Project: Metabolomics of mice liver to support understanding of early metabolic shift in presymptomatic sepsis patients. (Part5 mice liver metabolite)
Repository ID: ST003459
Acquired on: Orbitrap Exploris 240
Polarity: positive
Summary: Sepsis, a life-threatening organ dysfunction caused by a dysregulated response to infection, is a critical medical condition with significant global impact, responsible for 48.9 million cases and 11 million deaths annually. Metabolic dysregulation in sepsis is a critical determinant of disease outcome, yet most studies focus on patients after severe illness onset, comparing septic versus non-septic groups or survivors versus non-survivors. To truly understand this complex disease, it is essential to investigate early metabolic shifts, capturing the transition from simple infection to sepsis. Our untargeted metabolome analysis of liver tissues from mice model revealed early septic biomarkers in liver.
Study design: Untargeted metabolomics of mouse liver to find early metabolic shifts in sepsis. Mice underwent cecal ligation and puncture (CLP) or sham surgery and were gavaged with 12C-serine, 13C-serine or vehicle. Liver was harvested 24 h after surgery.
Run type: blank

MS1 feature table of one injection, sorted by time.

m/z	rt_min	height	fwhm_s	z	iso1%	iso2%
117.070	7.02	1.1e5	3	-	-	-
241.105	7.02	4.9e4	4	-	-	-
168.102	7.02	4.8e4	39	-	-	-
247.154	7.02	4.2e4	3	-	-	-
212.176	7.03	3.6e5	3	-	-	-
756.450	7.03	1.5e5	3	-	-	-
231.159	7.03	1.1e5	5	-	-	-
143.118	7.03	1.0e5	3	-	-	-
111.117	7.05	2.7e5	3	-	-	-
266.223	7.05	2.3e5	3	-	-	-
169.122	7.05	1.6e5	11	-	-	-
159.102	7.05	7.9e4	5	-	-	-
249.170	7.05	7.6e4	6	-	-	-
251.126	7.05	7.3e4	9	-	-	-
83.049	7.05	5.9e4	5	-	-	-
98.096	7.05	4.7e4	7	-	-	-
271.152	7.05	4.5e4	4	-	-	-
158.118	7.06	2.0e5	4	-	-	-
123.080	7.06	1.7e5	38	-	-	-
69.070	7.06	1.6e5	7	-	-	-
213.110	7.06	1.5e5	5	-	-	-
221.138	7.06	1.3e5	5	-	-	-
271.115	7.06	1.1e5	9	-	-	-
228.159	7.06	9.8e4	4	-	-	-
181.084	7.06	8.4e4	3	-	-	-
243.122	7.06	8.0e4	8	-	-	-
843.790	7.06	7.2e4	4	-	-	-
166.123	7.06	7.1e4	3	-	-	-
294.118	7.06	6.7e4	4	-	-	-
148.977	7.06	4.6e4	7	-	-	-
257.137	7.06	3.6e4	5	-	-	-
453.344	7.07	4.6e5	3	-	-	-
201.112	7.07	2.0e5	5	-	-	-
342.249	7.07	1.0e5	5	-	-	-
190.077	7.07	8.1e4	53	-	-	-
218.139	7.07	6.8e4	7	-	-	-
163.112	7.07	5.2e4	26	-	-	-
177.127	7.07	5.1e4	5	-	-	-
95.049	7.07	4.1e4	61	-	-	-
325.222	7.08	2.8e5	5	-	-	-
827.615	7.08	1.2e5	3	-	-	-
827.782	7.08	7.6e4	3	-	-	-
181.086	7.08	6.9e4	6	-	-	-
341.157	7.08	6.2e4	5	-	-	-
150.112	7.08	3.9e4	5	-	-	-
181.122	7.09	1.7e5	17	-	-	-
769.426	7.09	9.8e4	3	-	-	-
112.039	7.09	8.0e4	62	-	-	-
148.097	7.09	6.4e4	342	-	-	-
84.081	7.09	5.1e4	7	-	-	-
284.295	7.10	5.2e4	5	-	-	-
245.138	7.11	2.7e5	3	-	-	-
285.131	7.11	1.8e5	4	-	-	-
207.099	7.11	1.5e5	7	-	-	-
311.110	7.11	1.4e5	3	-	-	-
115.037	7.11	1.0e5	85	-	-	-
211.094	7.11	6.9e4	53	-	-	-
228.232	7.11	6.2e4	76	-	-	-
306.155	7.12	2.7e5	3	-	-	-
343.136	7.12	2.5e5	3	-	-	-
313.126	7.12	1.4e5	3	-	-	-
386.275	7.12	1.4e5	4	-	-	-
229.107	7.12	1.2e5	3	-	-	-
147.081	7.12	9.1e4	3	-	-	-
128.071	7.12	9.0e4	104	-	-	-
184.133	7.13	2.2e5	4	-	-	-
229.143	7.14	4.5e5	3	-	-	-
301.162	7.14	3.5e5	3	-	-	-
277.141	7.14	2.9e5	3	-	-	-
269.136	7.14	2.9e5	4	-	-	-
128.107	7.14	2.2e5	6	-	-	-
87.080	7.14	1.7e5	31	-	-	-
846.461	7.14	1.3e5	5	-	-	-
246.170	7.14	1.2e5	7	-	-	-
846.631	7.14	1.1e5	4	-	-	-
333.300	7.14	1.0e5	136	-	-	-
88.112	7.14	9.0e4	29	-	-	-
149.096	7.14	8.6e4	12	-	-	-
134.959	7.14	6.2e4	23	-	-	-
114.055	7.14	6.1e4	195	-	-	-
186.149	7.16	2.2e5	5	-	-	-
168.138	7.16	2.1e5	5	-	-	-
380.191	7.16	1.6e5	3	-	-	-
100.112	7.16	1.3e5	179	-	-	-
119.085	7.16	1.1e5	11	-	-	-
208.132	7.16	1.1e5	5	-	-	-
83.060	7.16	1.0e5	89	-	-	-
430.301	7.16	1.0e5	3	-	-	-
90.091	7.16	9.9e4	50	-	-	-
378.813	7.16	6.1e4	50	-	-	-
107.085	7.17	4.5e5	6	-	-	-
169.122	7.17	3.8e5	7	-	-	-
299.149	7.17	1.4e5	3	-	-	-
113.096	7.17	1.3e5	17	-	-	-
97.065	7.17	1.3e5	47	-	-	-
102.128	7.17	1.1e5	104	-	-	-
135.080	7.17	8.5e4	3	-	-	-
332.860	7.17	6.5e4	9	-	-	-
98.096	7.17	6.0e4	5	-	-	-
191.104	7.18	3.3e5	4	-	-	-
163.075	7.18	2.3e5	7	-	-	-
123.092	7.18	9.0e4	41	-	-	-
81.070	7.19	2.3e5	7	-	-	-
308.195	7.19	1.8e5	3	-	-	-
197.117	7.19	1.3e5	17	-	-	-
185.165	7.19	1.2e5	3	-	-	-
621.393	7.20	4.5e5	3	-	-	-
228.149	7.20	3.5e5	2	-	-	-
139.075	7.20	9.3e4	52	-	-	-
255.122	7.20	8.3e4	5	-	-	-
129.052	7.20	6.8e4	42	-	-	-
643.407	7.21	3.9e5	3	2	60	-
117.091	7.21	3.1e5	6	-	-	-
434.275	7.21	2.8e5	3	-	-	-
194.117	7.21	2.0e5	10	-	-	-
435.282	7.21	1.6e5	3	-	-	-
175.133	7.21	1.5e5	5	-	-	-
99.080	7.21	1.2e5	11	-	-	-
152.107	7.21	9.3e4	3	-	-	-
460.780	7.21	8.4e4	43	-	-	-
233.115	7.22	3.8e5	3	-	-	-
665.420	7.22	3.4e5	3	-	-	-
207.159	7.22	2.5e5	7	-	-	-
139.112	7.22	1.2e5	13	-	-	-
121.101	7.22	1.1e5	15	-	-	-
233.175	7.22	8.4e4	5	-	-	-
163.112	7.22	8.3e4	5	-	-	-
290.160	7.22	8.2e4	3	-	-	-
101.060	7.24	4.5e5	6	-	-	-
709.447	7.24	2.2e5	3	-	-	-
235.154	7.24	2.2e5	5	-	-	-
131.107	7.24	1.7e5	4	-	-	-
257.137	7.24	1.2e5	6	-	-	-
180.102	7.24	1.1e5	3	-	-	-
158.096	7.24	1.1e5	130	-	-	-
130.963	7.24	1.1e5	103	-	-	-
295.152	7.24	9.4e4	3	-	-	-
253.142	7.24	9.1e4	20	-	-	-
217.068	7.24	8.1e4	58	-	-	-
236.072	7.25	1.1e5	58	-	-	-
336.165	7.27	3.9e5	3	-	-	-
201.089	7.27	3.5e5	3	-	-	-
133.065	7.27	3.3e5	3	-	-	-
181.071	7.27	1.9e5	3	-	-	-
205.988	7.27	1.1e5	25	-	-	-
93.070	7.28	4.7e5	3	-	-	-
142.123	7.28	2.7e5	3	-	-	-
523.001	7.28	2.4e5	3	-	-	-
193.122	7.28	2.3e5	3	-	-	-
245.100	7.28	1.7e5	86	-	-	-
88.968	7.28	1.6e5	43	-	-	-
116.986	7.28	1.3e5	81	-	-	-
308.900	7.28	1.1e5	54	-	-	-
189.112	7.29	4.4e5	3	-	-	-
171.102	7.29	4.1e5	4	-	-	-
123.117	7.29	3.6e5	11	-	-	-
200.107	7.30	2.4e5	4	-	-	-
75.044	7.30	1.5e5	14	-	-	-
775.990	7.31	1.9e5	5	-	-	-
173.117	7.32	4.1e5	5	-	-	-
154.123	7.32	2.7e5	3	-	-	-
755.473	7.32	1.7e5	5	-	-	-
137.096	7.33	1.9e5	5	-	-	-
734.532	7.34	3.7e5	4	-	-	-
734.656	7.35	3.4e5	6	-	-	-
382.837	7.35	1.8e5	18	-	-	-
839.318	7.37	4.4e5	4	-	-	-
804.562	7.37	2.4e5	7	-	-	-
839.461	7.38	4.7e5	3	-	-	-
85.065	7.39	4.1e5	3	-	-	-
734.594	7.39	3.6e5	6	-	-	-
734.781	7.39	3.3e5	5	-	-	-
113.096	7.40	4.3e5	3	-	-	-
788.687	7.40	3.6e5	4	-	-	-
119.085	7.41	3.6e5	3	-	-	-
187.133	7.41	3.3e5	3	-	-	-
844.067	7.41	2.2e5	8	-	-	-
805.065	7.42	4.5e5	3	-	-	-
815.428	7.43	3.0e5	5	-	-	-
155.143	7.49	4.4e5	3	-	-	-
167.107	7.50	4.5e5	17	-	-	-
181.122	7.52	1.8e5	4	-	-	-
100.076	7.53	2.5e5	5	-	-	-
101.060	7.54	2.4e5	19	-	-	-
211.133	7.54	2.2e5	13	-	-	-
226.141	7.57	1.6e5	7	-	-	-
151.112	7.58	4.0e5	4	-	-	-
215.164	7.59	3.1e5	5	-	-	-
179.143	7.59	3.1e5	7	-	-	-
329.159	7.60	4.0e5	3	-	-	-
728.443	7.60	3.9e5	3	-	-	-
213.149	7.62	2.9e5	26	-	-	-
167.091	7.63	1.9e5	6	-	-	-
107.085	7.63	1.8e5	13	-	-	-
593.369	7.65	4.0e5	3	-	-	-
177.127	7.65	2.1e5	8	-	-	-
100.076	7.65	1.7e5	7	-	-	-
187.133	7.66	4.2e5	3	-	-	-
223.132	7.66	2.9e5	3	-	-	-
137.096	7.66	2.8e5	9	-	-	-
271.190	7.66	2.6e5	7	-	-	-
311.183	7.66	2.5e5	4	-	-	-
205.122	7.66	2.2e5	4	-	-	-
173.117	7.66	2.1e5	5	-	-	-
367.269	7.68	4.5e5	4	-	-	-
201.148	7.68	3.4e5	7	-	-	-
169.086	7.68	1.6e5	6	-	-	-
261.110	7.69	4.0e5	3	-	-	-
239.128	7.69	3.6e5	3	-	-	-
381.297	7.69	2.7e5	7	-	-	-
235.169	7.71	2.6e5	24	-	-	-
200.164	7.72	4.3e5	3	-	-	-
198.185	7.72	3.5e5	3	-	-	-
199.180	7.74	4.2e5	4	-	-	-
287.149	7.74	3.9e5	3	-	-	-
139.112	7.74	2.2e5	13	-	-	-
141.091	7.74	1.8e5	29	-	-	-
97.101	7.75	4.3e5	3	-	-	-
304.894	7.75	4.0e5	87	-	-	-
246.222	7.75	3.4e5	4	-	-	-
133.101	7.75	3.1e5	3	-	-	-
85.065	7.75	2.2e5	11	-	-	-
111.080	7.75	1.7e5	3	-	-	-
203.086	7.77	3.7e5	17	-	-	-
236.136	7.77	3.2e5	7	-	-	-
129.091	7.77	2.0e5	3	-	-	-
90.977	7.78	3.5e5	94	-	-	-
123.080	7.78	2.6e5	39	-	-	-
226.951	7.78	2.2e5	58	-	-	-
255.158	7.79	4.7e5	8	-	-	-
241.178	7.79	4.5e5	3	-	-	-
279.093	7.79	2.8e5	3	-	-	-
221.154	7.79	2.4e5	13	-	-	-
243.159	7.79	1.7e5	3	-	-	-
195.138	7.80	3.7e5	15	-	-	-
217.143	7.80	2.3e5	9	-	-	-
271.190	7.80	1.3e5	3	-	-	-
219.138	7.82	3.9e5	5	-	-	-
365.303	7.82	1.5e5	9	-	-	-
183.138	7.83	3.3e5	5	-	-	-
269.174	7.83	2.3e5	7	-	-	-
217.122	7.83	2.1e5	3	-	-	-
211.133	7.83	1.4e5	15	-	-	-
229.143	7.83	1.4e5	3	-	-	-
215.164	7.84	4.0e5	5	-	-	-
201.148	7.84	3.6e5	3	-	-	-
117.055	7.84	1.6e5	3	-	-	-
183.078	7.84	1.4e5	3	-	-	-
301.141	7.84	1.2e5	3	-	-	-
237.147	7.85	4.4e5	4	-	-	-
100.076	7.85	3.1e5	6	-	-	-
137.132	7.85	2.7e5	4	-	-	-
185.154	7.85	2.4e5	9	-	-	-
99.044	7.85	2.0e5	5	-	-	-
442.338	7.85	2.0e5	3	-	-	-
231.159	7.85	1.7e5	6	-	-	-
102.091	7.86	4.0e5	3	-	-	-
281.174	7.86	2.5e5	7	-	-	-
212.165	7.86	1.5e5	12	-	-	-
782.569	7.88	3.2e5	58	-	-	-
268.238	7.88	2.1e5	3	-	-	-
325.199	7.88	1.5e5	5	-	-	-
358.050	7.89	2.0e5	3	-	-	-
173.078	7.89	1.7e5	59	-	-	-
153.091	7.89	1.3e5	29	-	-	-
244.206	7.90	3.9e5	3	-	-	-
207.174	7.90	1.9e5	13	-	-	-
308.186	7.91	4.2e5	3	-	-	-
415.211	7.91	2.5e5	3	-	-	-
253.143	7.91	1.8e5	7	-	-	-
450.824	7.91	1.5e5	61	-	-	-
210.185	7.93	2.9e5	3	-	-	-
264.194	7.94	2.1e5	3	-	-	-
181.159	7.94	1.5e5	16	-	-	-
183.174	7.94	1.4e5	34	-	-	-
130.086	7.94	1.1e5	8	-	-	-
283.190	7.95	1.5e5	3	-	-	-
271.227	7.95	1.2e5	9	-	-	-
396.274	7.96	3.4e5	3	-	-	-
263.164	7.96	3.2e5	6	-	-	-
163.075	7.96	2.1e5	5	-	-	-
85.065	7.96	1.4e5	52	-	-	-
177.127	7.97	3.8e5	4	-	-	-
277.179	7.97	3.2e5	5	-	-	-
87.077	7.97	2.2e5	19	-	-	-
179.107	7.97	2.2e5	14	-	-	-
311.185	7.97	1.8e5	3	-	-	-
221.117	7.97	1.4e5	4	-	-	-
187.148	7.98	3.6e5	5	-	-	-
427.317	7.98	3.4e5	3	-	-	-
205.159	7.98	3.1e5	4	-	-	-
135.080	7.98	2.3e5	3	-	-	-
382.297	7.98	1.8e5	5	-	-	-
71.086	7.98	1.4e5	5	-	-	-
301.141	7.98	1.3e5	51	-	-	-
161.132	7.98	1.1e5	5	-	-	-
193.122	7.98	9.9e4	4	-	-	-
125.096	8.00	1.3e5	5	-	-	-
123.092	8.00	1.3e5	54	-	-	-
285.206	8.01	3.0e5	5	-	-	-
339.214	8.01	2.8e5	3	-	-	-
213.185	8.01	1.9e5	21	-	-	-
153.127	8.01	1.4e5	13	-	-	-
217.068	8.01	1.1e5	7	-	-	-
267.195	8.02	3.0e5	12	-	-	-
307.188	8.02	2.7e5	3	-	-	-
241.143	8.02	2.0e5	5	-	-	-
281.211	8.02	1.7e5	3	-	-	-
446.238	8.03	3.8e5	3	-	-	-
355.246	8.03	3.1e5	3	-	-	-
297.242	8.03	2.5e5	3	-	-	-
279.232	8.03	2.1e5	5	-	-	-
227.128	8.03	1.3e5	53	-	-	-
198.185	8.04	4.3e5	5	-	-	-
539.229	8.04	2.0e5	3	-	-	-
287.233	8.04	1.7e5	3	-	-	-
176.972	8.04	1.2e5	9	-	-	-
91.054	8.04	1.2e5	18	-	-	-
131.961	8.04	1.2e5	51	-	-	-
381.298	8.06	4.4e5	59	-	-	-
759.573	8.06	3.9e5	47	-	-	-
384.274	8.06	3.6e5	6	-	-	-
369.384	8.06	3.4e5	16	-	-	-
210.185	8.06	3.0e5	3	-	-	-
223.169	8.06	2.8e5	14	-	-	-
267.925	8.06	1.7e5	59	-	-	-
444.807	8.06	1.4e5	44	-	-	-
115.038	8.06	1.3e5	23	-	-	-
281.138	8.07	4.5e5	3	-	-	-
319.175	8.07	3.2e5	3	-	-	-
548.322	8.07	3.1e5	3	-	-	-
511.280	8.07	2.3e5	3	-	-	-
203.081	8.07	1.2e5	21	-	-	-
241.180	8.07	1.0e5	4	-	-	-
364.834	8.07	8.4e4	5	-	-	-
173.154	8.08	3.7e5	5	-	-	-
184.170	8.08	3.6e5	3	-	-	-
271.188	8.08	2.8e5	5	-	-	-
251.173	8.08	2.5e5	3	-	-	-
115.112	8.08	2.1e5	3	-	-	-
217.106	8.08	1.6e5	86	-	-	-
99.080	8.08	1.3e5	18	-	-	-
298.877	8.08	1.2e5	51	-	-	-
254.211	8.09	4.2e5	4	-	-	-
620.363	8.09	4.1e5	3	-	-	-
272.222	8.09	2.7e5	3	-	-	-
760.582	8.09	2.6e5	68	-	-	-
288.922	8.09	1.1e5	43	-	-	-
127.112	8.09	1.1e5	9	-	-	-
225.091	8.11	2.8e5	3	-	-	-
277.201	8.11	1.4e5	5	-	-	-
175.148	8.11	1.3e5	6	-	-	-
267.157	8.11	1.2e5	8	-	-	-
214.253	8.12	4.6e5	4	-	-	-
283.188	8.12	3.0e5	3	-	-	-
382.301	8.12	1.0e5	5	-	-	-
331.217	8.13	2.8e5	3	-	-	-
377.301	8.13	1.6e5	20	-	-	-
226.217	8.13	1.6e5	3	-	-	-
115.075	8.13	1.5e5	19	-	-	-
143.070	8.14	4.0e5	3	-	-	-
177.127	8.14	3.7e5	5	-	-	-
430.347	8.14	3.4e5	3	-	-	-
200.237	8.14	2.9e5	3	-	-	-
253.141	8.14	2.5e5	5	-	-	-
111.044	8.14	2.4e5	3	-	-	-
139.075	8.14	1.2e5	7	-	-	-
413.266	8.14	1.1e5	40	-	-	-
678.338	8.14	1.1e5	13	-	-	-
135.117	8.15	4.0e5	4	-	-	-
294.206	8.15	3.5e5	3	-	-	-
219.174	8.15	2.9e5	6	-	-	-
149.060	8.15	2.9e5	3	-	-	-
153.127	8.15	2.8e5	4	-	-	-
239.200	8.15	1.9e5	9	-	-	-
272.258	8.15	1.2e5	7	-	-	-
167.143	8.15	1.1e5	7	-	-	-
197.190	8.15	1.1e5	7	-	-	-
211.133	8.15	1.1e5	41	-	-	-
295.226	8.15	1.0e5	9	-	-	-
149.096	8.16	2.4e5	7	-	-	-
221.190	8.16	1.9e5	4	-	-	-
294.183	8.16	1.8e5	3	-	-	-
233.190	8.16	1.2e5	3	-	-	-
195.102	8.16	1.2e5	5	-	-	-
193.122	8.16	1.1e5	9	-	-	-
387.193	8.17	3.8e5	3	-	-	-
182.009	8.17	2.0e5	3	-	-	-
251.186	8.18	1.2e5	53	-	-	-
137.096	8.18	1.2e5	11	-	-	-
195.174	8.18	8.6e4	4	-	-	-
565.567	8.19	8.3e4	9	-	-	-
252.172	8.20	2.9e5	3	-	-	-
228.232	8.20	1.1e5	24	-	-	-
747.533	8.20	9.2e4	4	-	-	-
135.080	8.21	3.7e5	9	-	-	-
223.075	8.21	3.4e5	3	-	-	-
451.353	8.21	2.9e5	3	-	-	-
344.243	8.21	2.7e5	3	-	-	-
356.186	8.21	2.6e5	5	-	-	-
